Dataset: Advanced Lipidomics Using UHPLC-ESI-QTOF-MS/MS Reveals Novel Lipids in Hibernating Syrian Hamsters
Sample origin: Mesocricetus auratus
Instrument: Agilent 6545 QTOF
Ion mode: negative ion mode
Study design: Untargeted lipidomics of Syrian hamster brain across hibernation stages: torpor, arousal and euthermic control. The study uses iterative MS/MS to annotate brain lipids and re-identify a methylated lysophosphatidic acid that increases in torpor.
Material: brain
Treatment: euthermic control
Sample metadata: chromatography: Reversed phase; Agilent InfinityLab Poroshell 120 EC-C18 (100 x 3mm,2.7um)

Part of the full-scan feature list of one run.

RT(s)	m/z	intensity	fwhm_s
749	139.022	7.6e2	10
749	680.652	7.5e2	3
749	678.639	7.3e2	3
750	684.604	3.5e3	2
750	1499.993	3.2e3	4
750	1521.975	2.2e3	4
750	862.663	1.2e3	3
750	835.641	9.3e2	3
750	741.636	7.6e2	3
750	859.687	2.8e3	3
750	798.637	1.5e3	4
750	910.653	9.2e2	15
750	1603.979	9.0e2	3
751	828.649	1.3e3	4
751	389.278	1.4e3	3
751	443.257	1.3e3	52
752	635.596	1.2e3	13
752	483.306	1.0e3	56
752	713.635	9.8e2	7
752	259.998	7.9e2	41
752	449.327	5.0e3	290
752	1449.979	3.7e3	4
752	217.002	3.4e3	112
752	1471.959	2.6e3	3
752	1553.962	7.8e2	3
753	829.583	4.2e3	46
753	705.602	2.8e3	3
753	743.620	2.3e3	7
753	744.623	1.8e3	8
753	679.587	1.1e3	5
753	1475.993	3.2e3	4
753	633.458	1.0e3	42
753	867.598	8.4e2	15
753	466.308	7.4e2	31
754	1497.975	2.3e3	3
754	583.545	8.3e2	3
754	1579.977	8.0e2	3
754	237.081	7.8e2	4
754	712.645	7.6e2	2
754	450.330	2.0e3	218
754	1399.963	1.5e3	4
754	1421.945	9.5e2	3
754	341.196	8.0e2	5
755	751.567	2.5e3	88
755	749.630	1.0e3	3
755	723.614	2.0e3	4
755	1447.960	1.3e3	4
755	101.001	1.1e3	20
755	412.277	8.2e2	61
756	1425.977	2.2e3	4
756	930.715	1.4e3	4
756	607.566	1.1e3	19
756	470.277	3.4e3	56
757	780.707	2.8e3	4
757	713.641	2.0e3	4
757	783.683	1.2e3	4
757	686.619	1.0e3	4
757	764.637	9.8e2	3
757	305.055	8.5e2	9
757	1474.978	8.2e2	3
757	110.991	7.6e2	6
757	807.670	2.3e3	12
757	1451.992	1.6e3	4
757	787.676	1.5e3	4
757	756.663	1.2e3	6
758	757.666	3.0e3	4
758	808.670	2.1e3	5
758	730.645	1.6e3	5
758	812.653	1.2e3	5
758	760.656	1.2e3	4
758	692.655	1.2e3	4
758	680.654	1.3e3	4
758	755.651	1.2e3	5
758	743.651	8.0e2	15
758	728.630	7.5e2	11
759	722.665	2.1e3	4
759	1502.008	1.6e3	4
759	186.112	8.4e2	7
759	510.350	7.5e2	43
759	725.643	7.4e2	7
759	1523.991	9.3e2	5
760	389.290	1.2e3	205
760	445.254	7.9e2	55
760	1046.852	1.9e3	4
760	389.284	9.4e2	7
761	1020.835	4.0e3	3
761	994.819	3.7e3	3
761	753.566	1.7e3	88
762	695.574	3.1e3	4
762	809.580	1.1e3	66
762	649.613	9.3e2	12
762	669.558	2.9e3	4
762	821.686	1.7e3	16
762	337.310	8.9e2	4
763	1478.009	2.8e3	4
763	745.634	2.4e3	4
763	1499.991	1.8e3	3
764	763.645	2.6e3	4
764	713.585	1.4e3	4
764	711.614	3.3e3	4
764	687.569	7.7e2	2
765	387.217	7.4e2	28
766	1427.994	3.5e3	4
766	1449.976	2.2e3	4
766	798.716	1.2e3	4
766	794.723	9.6e2	5
766	1531.978	8.3e2	4
767	724.681	3.9e3	5
767	801.692	1.4e3	4
767	774.673	1.4e3	5
767	456.280	1.1e3	42
767	720.589	9.8e2	31
767	771.682	1.8e3	5
767	138.019	7.5e2	35
768	768.707	4.2e3	4
768	1454.010	2.5e3	3
768	694.670	2.2e3	4
768	1475.991	1.8e3	3
768	890.702	4.6e3	3
768	736.681	2.4e3	5
768	744.660	9.0e2	6
768	582.369	7.5e2	27
769	739.657	7.7e2	4
770	849.718	7.3e2	25
771	733.635	1.4e3	4
771	1060.874	8.1e2	5
772	707.618	8.4e2	5
773	305.055	1.0e3	15
773	1034.859	1.2e3	9
774	169.086	8.1e2	11
774	1074.882	8.8e2	3
774	751.644	8.7e2	5
775	447.269	1.8e3	299
775	808.738	1.8e3	5
775	1048.867	1.4e3	4
775	811.714	7.6e2	3
776	1022.850	9.3e2	4
776	244.965	7.5e2	10
776	741.673	1.4e3	4
776	835.702	1.3e3	10
776	714.651	7.3e2	6
777	722.700	9.3e2	10
777	785.698	2.5e3	5
778	758.677	2.1e3	4
778	836.703	1.1e3	12
778	750.696	1.0e3	7
778	1030.011	7.9e2	319
778	708.685	7.5e2	4
779	1478.007	1.9e3	4
779	1560.008	8.3e2	2
780	1456.025	2.7e3	4
780	876.812	1.3e3	5
780	747.650	2.0e3	5
781	965.998	9.7e2	48
781	721.634	2.1e3	5
781	404.970	7.7e2	9
782	399.022	1.2e3	197
783	470.300	1.1e3	14
783	611.275	9.1e2	319
784	740.651	1.0e3	6
784	540.980	8.6e2	8
785	734.963	8.6e2	203
785	138.019	7.5e2	6
785	836.768	7.4e2	3
785	393.170	1.5e3	349
785	739.646	1.4e3	6
785	1025.043	8.7e2	95
785	864.801	7.7e2	5
785	475.173	7.4e2	56
786	765.660	1.3e3	6
786	521.529	4.4e3	5
786	806.987	1.2e3	343
786	169.086	7.6e2	3
787	729.674	8.4e2	4
787	752.712	3.8e3	5
787	799.714	1.2e3	5
787	263.011	9.0e2	129
788	253.216	1.2e3	258
788	755.688	1.0e3	5
788	613.361	7.4e2	3
788	796.738	3.9e3	6
788	495.040	1.0e3	68
788	772.692	9.8e2	6
789	764.712	1.7e3	8
789	501.241	1.2e3	216
790	1088.906	1.7e3	7
790	605.022	1.4e3	58
790	413.038	1.1e3	91
790	446.967	7.9e2	32
790	1036.876	1.3e3	5
792	402.998	1.3e3	52
792	195.024	8.9e2	185
793	860.926	8.0e2	15
793	1062.890	1.8e3	10
793	877.797	1.7e3	6
793	482.297	1.3e3	32
793	753.661	8.1e2	12
794	345.014	2.5e3	343
794	194.081	7.9e2	128
795	861.675	1.6e3	3
795	470.301	9.1e2	19
795	498.992	7.6e2	38
795	695.546	7.5e2	15
796	331.035	8.0e2	130
796	878.808	1.0e3	10
798	719.589	2.0e3	88
798	1024.040	2.6e3	351
799	766.728	5.6e3	6
799	769.703	1.4e3	5
799	858.947	8.1e2	21
799	731.005	7.5e2	44
799	810.754	6.0e3	6
799	535.545	3.5e3	6
800	785.666	1.6e3	5
800	813.729	1.3e3	9
800	786.708	1.2e3	6
800	750.732	7.7e2	9
800	1038.892	9.5e2	6
800	778.728	9.0e2	6
801	186.112	8.3e2	27
801	888.801	7.6e2	5
802	1064.910	1.0e3	23
802	305.056	8.9e2	4
802	582.369	7.4e2	15
802	904.843	1.8e3	6
803	537.029	8.6e2	301
806	446.963	8.1e2	16
806	120.923	7.8e2	40
807	298.155	1.3e3	30
807	893.836	7.4e2	8
809	1038.893	9.0e2	4
809	767.677	8.6e2	12
810	892.832	1.1e3	9
810	127.075	7.7e2	28
810	513.020	7.4e2	58
810	783.720	9.4e2	10
811	780.743	3.1e3	7
811	824.770	1.9e3	9
812	419.238	1.7e3	270
812	118.969	1.8e3	329
812	185.117	7.4e2	62
813	792.744	1.4e3	8
813	591.020	7.6e2	53
813	470.300	9.7e2	8
813	138.019	9.0e2	75
814	566.999	8.1e2	4
814	1090.924	7.7e2	11
815	549.560	2.0e3	6
817	905.828	2.4e3	9
819	872.951	8.6e2	50
819	591.025	8.1e2	4
820	199.097	1.1e3	4
820	663.001	8.2e2	102
820	145.049	7.8e2	24
820	504.999	7.7e2	13
821	305.056	8.8e2	3
821	381.232	8.2e2	20
823	794.760	4.4e3	9
823	353.202	1.2e3	90
823	213.149	7.7e2	9
823	591.002	7.4e2	4
824	838.786	2.1e3	9
824	788.964	8.3e2	32
824	797.734	1.1e3	5
824	465.466	8.5e2	12
825	1053.884	1.5e3	6
825	890.817	7.8e2	4
826	806.760	7.7e2	9
826	676.995	8.2e2	28
827	567.000	8.9e2	62
828	932.876	1.2e3	10
828	404.969	7.4e2	72
829	483.021	3.0e3	332
829	563.576	1.6e3	9
829	503.205	8.9e2	137
829	445.254	7.4e2	50
832	446.961	9.8e2	6
833	920.863	1.4e3	8
833	892.833	9.5e2	10
833	137.024	8.4e2	7
833	790.946	8.4e2	104
833	426.365	7.6e2	138
833	936.859	8.9e2	10
833	416.987	7.6e2	78
834	446.965	9.9e2	14
836	582.369	7.7e2	92
837	571.192	7.5e2	134
837	773.003	1.1e3	228
837	482.297	1.0e3	3
838	808.775	1.8e3	11
839	529.273	1.2e3	351
839	613.360	7.6e2	50
840	852.801	8.3e2	8
840	820.775	1.2e3	8
843	633.018	2.4e3	136
844	510.350	7.3e2	67
845	933.860	1.6e3	8
847	591.023	7.4e2	30
847	577.592	1.1e3	8
848	935.878	8.9e2	8
848	950.875	9.4e2	9
848	288.994	8.3e2	121
849	906.849	8.0e2	11
849	340.329	8.2e2	11
850	471.032	8.1e2	79
850	605.022	1.5e3	160
851	828.980	7.5e2	58
852	868.001	9.9e2	344
852	842.962	7.8e2	40
852	181.991	7.4e2	8
852	118.040	8.4e2	114
853	822.790	2.1e3	10
854	513.990	1.4e3	280
854	882.981	1.1e3	178
854	120.923	7.7e2	78
855	936.998	7.9e2	129
856	778.592	9.5e2	211
856	567.007	8.1e2	4
858	238.073	8.4e2	264
858	489.189	1.1e3	97
860	340.202	3.5e3	351
860	306.995	8.4e2	37
860	481.025	1.2e3	101
860	948.896	9.4e2	8
860	786.991	7.5e2	82
862	145.049	7.6e2	43
862	921.866	8.1e2	10
862	949.898	8.0e2	8
862	580.996	7.5e2	217
863	964.890	1.2e3	9
864	353.203	1.2e3	34
864	920.864	1.1e3	8
864	225.993	8.3e2	65
865	446.962	8.3e2	18
865	305.056	8.7e2	6
866	858.951	7.5e2	18
866	699.477	1.1e3	343
866	199.006	8.7e2	119
868	255.196	8.3e2	7
869	321.210	7.9e2	12
869	731.006	7.3e2	31
870	513.020	7.3e2	240
871	836.806	8.8e2	8
871	373.201	9.4e2	25
872	813.007	1.5e3	314
872	444.983	1.8e3	327
875	605.029	9.5e2	4
875	239.127	7.7e2	34
877	482.297	1.2e3	4
879	509.019	1.7e3	146
879	842.960	8.4e2	35
879	746.975	8.2e2	101
879	731.008	7.8e2	12
879	700.480	7.8e2	170
879	962.906	7.7e2	7
879	242.965	7.6e2	138
880	633.022	2.0e3	3
880	934.879	9.4e2	10
880	186.113	7.4e2	57
880	978.907	7.7e2	13
881	591.022	9.0e2	39
881	326.186	4.1e3	358
882	687.023	1.0e3	170
882	482.297	8.7e2	3
882	495.441	7.5e2	127
883	171.101	1.8e3	279
884	595.023	8.6e2	131
885	132.922	2.7e3	336
886	101.060	1.2e3	4
886	224.022	8.2e2	16
887	850.822	9.7e2	10
888	828.979	8.7e2	192
889	940.952	9.5e2	8
889	441.032	4.1e3	343
890	117.018	8.3e2	11
891	359.186	1.0e3	283
891	567.007	8.4e2	6
892	446.969	9.0e2	26
892	482.320	1.2e3	58
893	1004.025	9.6e2	326
893	404.266	7.4e2	29
893	113.022	1.8e3	338
894	341.198	1.2e3	321
895	297.242	2.4e3	422
896	948.896	9.7e2	10
897	404.970	8.3e2	213
897	446.966	9.1e2	4
897	498.993	8.2e2	25
898	992.922	9.5e2	8
900	138.019	8.3e2	15
901	355.284	8.1e2	155
902	485.001	1.6e3	234
903	567.006	7.6e2	10
904	139.005	9.9e2	56
904	446.966	7.6e2	2
906	327.182	1.4e3	321
906	253.081	1.2e3	38
907	353.202	1.4e3	139
907	117.018	8.4e2	20
908	523.033	2.3e3	336
